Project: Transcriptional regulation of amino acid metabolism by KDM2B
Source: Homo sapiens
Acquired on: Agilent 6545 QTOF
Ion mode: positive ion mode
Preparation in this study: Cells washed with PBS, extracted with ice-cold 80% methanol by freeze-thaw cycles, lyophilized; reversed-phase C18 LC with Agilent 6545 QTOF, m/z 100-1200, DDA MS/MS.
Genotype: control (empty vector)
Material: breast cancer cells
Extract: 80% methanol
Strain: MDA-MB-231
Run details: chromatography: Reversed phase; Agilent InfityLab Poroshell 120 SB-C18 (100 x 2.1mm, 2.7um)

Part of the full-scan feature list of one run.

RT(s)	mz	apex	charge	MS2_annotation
58	300.645	7.0e6	2
58	307.652	1.8e6	-
60	93.602	4.0e6	-
61	102.115	8.1e6	-
61	85.089	2.9e6	-
61	145.607	1.6e6	-
62	119.019	7.9e7	1
62	133.034	5.7e7	1
62	105.004	3.6e7	1
62	101.009	1.9e7	1
62	137.029	1.6e7	1
62	147.013	1.4e7	1
62	134.996	1.3e7	-
62	116.986	1.2e7	-
62	102.970	1.2e7	-
62	86.993	1.1e7	-
62	151.045	9.2e6	1
62	123.014	8.5e6	1
62	165.024	8.4e6	1
62	232.998	6.4e6	1
62	84.960	6.0e6	-
62	142.035	4.8e6	1
62	218.983	4.5e6	1
62	128.019	4.0e6	1
62	162.991	3.9e6	-
62	179.040	3.7e6	-
62	247.014	2.9e6	1
62	216.950	1.7e6	-
62	230.966	1.6e6	-
62	153.007	1.6e6	-
62	130.965	2.1e6	-
63	318.937	1.8e6	-
64	204.957	1.1e7	-
64	168.995	2.2e6	-
64	154.980	1.9e6	-
64	206.954	1.7e6	-
64	203.223	1.1e8	1	Spermine, C10H26N4 [M+H]+
64	272.944	1.2e7	1
64	340.931	8.0e6	1
64	408.918	7.4e6	1
